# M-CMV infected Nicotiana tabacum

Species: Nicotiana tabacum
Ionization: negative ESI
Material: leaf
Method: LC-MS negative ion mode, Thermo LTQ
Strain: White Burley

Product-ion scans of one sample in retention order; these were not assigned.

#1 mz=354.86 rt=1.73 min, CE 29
#mz;INTENSITY
311.03;100

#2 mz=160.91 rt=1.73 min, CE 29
#mz;INTENSITY
58.72;2
70.80;1
72.82;4
82.87;2
86.85;1
88.91;4
96.82;1
100.72;10
102.92;2
112.76;4
114.80;2
116.73;100
117.81;2
128.91;1
129.76;2
130.84;9
132.29;2
132.89;6
142.87;4
146.86;1
160.88;8

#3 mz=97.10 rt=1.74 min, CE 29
#mz;INTENSITY
52.72;100

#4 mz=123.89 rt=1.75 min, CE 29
#mz;INTENSITY
61.62;100
79.67;78
91.79;1
92.82;2
103.95;3
104.98;4
105.81;1
123.87;21

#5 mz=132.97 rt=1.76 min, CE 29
#mz;INTENSITY
114.86;4
132.93;100

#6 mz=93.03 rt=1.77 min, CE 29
#mz;INTENSITY
73.02;1
92.81;100

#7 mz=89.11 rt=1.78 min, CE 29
#mz;INTENSITY
74.74;1
88.97;100

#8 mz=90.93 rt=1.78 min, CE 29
#mz;INTENSITY
71.90;1
74.90;1
90.72;100

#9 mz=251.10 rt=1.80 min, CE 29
#mz;INTENSITY
84.85;1
88.82;1
100.77;11
112.88;6
142.91;3
158.92;4
160.82;100

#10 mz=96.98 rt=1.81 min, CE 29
#mz;INTENSITY
52.77;3
96.66;100

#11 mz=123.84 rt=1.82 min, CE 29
#mz;INTENSITY
61.67;100
79.18;21
79.82;61
91.77;2
92.85;2
104.72;4
123.81;21

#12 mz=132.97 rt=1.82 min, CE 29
#mz;INTENSITY
114.83;4
132.90;100

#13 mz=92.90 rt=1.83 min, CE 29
#mz;INTENSITY
60.00;1
63.93;1
73.00;1
74.94;1
89.90;1
92.75;100

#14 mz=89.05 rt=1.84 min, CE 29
#mz;INTENSITY
74.80;1
76.93;1
88.74;100

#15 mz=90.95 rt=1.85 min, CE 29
#mz;INTENSITY
58.97;1
70.91;1
89.06;1
90.77;100

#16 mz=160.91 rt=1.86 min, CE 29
#mz;INTENSITY
58.70;2
72.79;4
88.80;4
96.74;3
98.89;2
100.83;7
112.89;3
114.65;2
116.80;100
117.79;2
128.89;3
129.91;1
130.92;9
132.72;8
142.15;1
142.90;6
146.83;3
160.88;11

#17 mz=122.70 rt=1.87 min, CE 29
#mz;INTENSITY
58.93;3
73.97;1
77.81;7
78.96;1
90.88;1
92.03;1
92.95;1
93.90;1
104.70;3
107.87;1
122.78;100

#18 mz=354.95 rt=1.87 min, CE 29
#mz;INTENSITY
311.18;100

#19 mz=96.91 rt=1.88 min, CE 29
#mz;INTENSITY
52.67;3
96.75;100

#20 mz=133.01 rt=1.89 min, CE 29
#mz;INTENSITY
114.90;3
132.87;100

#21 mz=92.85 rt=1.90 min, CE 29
#mz;INTENSITY
60.84;2
90.93;2
92.68;100

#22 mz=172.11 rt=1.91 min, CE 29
#mz;INTENSITY
71.83;1
72.93;3
153.00;52
153.93;100
154.96;2
171.98;84

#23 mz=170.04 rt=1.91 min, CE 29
#mz;INTENSITY
71.85;5
151.07;2
152.00;70
153.00;100
154.02;4
169.93;49

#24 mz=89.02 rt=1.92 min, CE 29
#mz;INTENSITY
70.89;1
88.70;100

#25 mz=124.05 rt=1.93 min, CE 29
#mz;INTENSITY
59.75;2
61.78;100
78.82;11
79.76;69
91.71;3
103.83;2
104.89;5
105.74;1
123.97;17

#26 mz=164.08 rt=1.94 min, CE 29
#mz;INTENSITY
71.82;2
146.94;78
163.85;100

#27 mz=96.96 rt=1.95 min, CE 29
#mz;INTENSITY
52.68;3
96.71;100

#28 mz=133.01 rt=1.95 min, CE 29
#mz;INTENSITY
114.81;2
132.92;100

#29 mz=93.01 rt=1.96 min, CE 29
#mz;INTENSITY
72.89;1
73.88;1
92.80;100

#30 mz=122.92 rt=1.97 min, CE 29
#mz;INTENSITY
58.82;4
59.87;4
77.14;2
77.95;7
92.73;2
93.98;3
94.96;1
101.73;2
103.86;4
104.71;4
108.88;1
122.95;100

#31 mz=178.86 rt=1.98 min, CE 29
#mz;INTENSITY
86.77;5
88.86;15
100.75;2
106.53;4
112.85;6
116.24;3
116.88;5
118.79;18
120.66;1
122.03;1
124.84;2
130.92;6
132.91;16
134.71;100
140.92;2
142.88;23
146.85;2
147.87;1
148.97;6
150.02;4
150.95;3
153.05;1
158.84;7
160.82;80
175.93;1
178.94;2

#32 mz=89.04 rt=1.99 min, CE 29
#mz;INTENSITY
58.91;1
88.74;100

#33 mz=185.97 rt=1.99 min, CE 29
#mz;INTENSITY
73.95;8
87.93;6
89.88;12
90.86;27
91.82;29
92.80;21
103.75;6
114.36;7
115.63;19
116.98;22
121.84;21
122.95;24
123.77;59
124.93;50
134.86;8
141.02;43
141.98;9
143.05;15
145.80;21
146.81;76
147.94;35
148.96;9
154.08;9
154.94;15
166.13;57
166.93;100
168.04;49
169.04;7

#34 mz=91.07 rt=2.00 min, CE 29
#mz;INTENSITY
89.10;1
90.72;100

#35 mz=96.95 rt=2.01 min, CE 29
#mz;INTENSITY
52.77;3
78.98;1
96.75;100

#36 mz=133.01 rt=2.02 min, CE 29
#mz;INTENSITY
114.97;1
133.00;100

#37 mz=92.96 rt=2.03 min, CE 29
#mz;INTENSITY
72.93;1
92.82;100

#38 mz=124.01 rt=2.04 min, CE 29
#mz;INTENSITY
59.88;1
61.73;100
77.85;1
79.66;79
103.83;4
104.97;7
105.88;2
123.78;19

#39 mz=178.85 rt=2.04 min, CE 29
#mz;INTENSITY
86.75;7
88.65;28
97.04;1
98.80;2
100.90;5
104.93;1
105.97;3
106.67;4
112.86;3
115.97;2
116.79;3
118.94;17
124.89;2
128.86;1
130.81;7
132.88;20
133.87;13
134.66;100
140.75;5
142.93;27
148.28;3
148.92;6
150.02;5
150.89;1
158.90;4
160.91;83
163.89;2
178.96;4

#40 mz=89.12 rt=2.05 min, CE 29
#mz;INTENSITY
87.80;13
88.72;100

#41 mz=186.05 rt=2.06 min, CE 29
#mz;INTENSITY
89.97;5
90.75;13
91.88;17
92.79;15
110.31;7
115.88;10
116.87;12
121.88;14
122.98;22
123.88;41
125.01;45
134.01;5
135.09;8
140.85;26
141.86;5
145.90;13
146.99;43
148.06;35
148.97;14
154.06;11
155.08;6
156.05;6
165.10;6
165.96;47
166.98;100
168.08;47
168.96;8
186.10;6

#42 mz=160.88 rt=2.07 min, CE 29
#mz;INTENSITY
58.68;3
72.71;6
74.74;1
82.71;1
84.86;2
88.78;7
96.81;2
98.76;1
100.83;8
102.82;1
112.79;6
114.81;3
116.08;3
116.77;100
128.96;1
130.25;4
130.98;12
132.91;13
142.05;1
142.92;7
160.91;8

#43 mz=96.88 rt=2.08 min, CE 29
#mz;INTENSITY
52.70;4
96.73;100

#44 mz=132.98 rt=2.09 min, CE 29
#mz;INTENSITY
114.87;1
132.89;100

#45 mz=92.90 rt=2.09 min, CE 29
#mz;INTENSITY
73.08;1
74.01;1
92.84;100

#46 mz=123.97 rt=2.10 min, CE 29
#mz;INTENSITY
59.80;2
61.78;100
78.97;11
79.73;60
91.87;3
92.68;1
103.93;3
104.89;8
105.76;3
123.86;22

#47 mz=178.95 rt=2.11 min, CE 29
#mz;INTENSITY
86.81;5
88.69;22
100.84;2
106.66;6
112.91;8
116.90;7
118.92;20
121.01;1
124.79;2
130.79;12
132.25;2
132.92;12
134.74;100
135.90;1
140.98;1
142.87;30
148.13;3
148.96;5
149.80;2
150.83;2
158.95;5
159.88;1
161.02;79
161.96;3
163.15;2
178.98;4

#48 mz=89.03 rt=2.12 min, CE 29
#mz;INTENSITY
59.00;1
75.91;1
88.69;100

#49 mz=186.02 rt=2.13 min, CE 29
#mz;INTENSITY
88.71;10
89.80;8
90.86;18
91.80;30
92.80;18
103.75;5
104.84;4
110.76;7
115.82;14
116.86;8
121.90;14
123.03;19
123.92;30
125.05;32
133.90;5
134.73;5
135.87;8
140.92;39
141.79;7
146.73;45
148.01;36
149.02;15
153.93;7
154.75;7
165.86;41
166.91;100
168.00;52
186.10;8

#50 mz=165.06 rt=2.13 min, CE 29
#mz;INTENSITY
60.88;6
73.63;13
74.72;12
75.84;7
86.89;6
88.74;4
92.78;9
99.97;6
100.87;13
101.75;28
102.90;11
109.83;6
114.91;5
117.83;5
118.76;6
120.88;22
121.87;6
132.85;13
133.85;11
135.08;5
135.90;15
136.86;48
137.77;6
146.83;100
147.96;10
148.91;35
149.97;7
164.94;26

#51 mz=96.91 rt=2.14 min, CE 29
#mz;INTENSITY
52.64;2
96.74;100
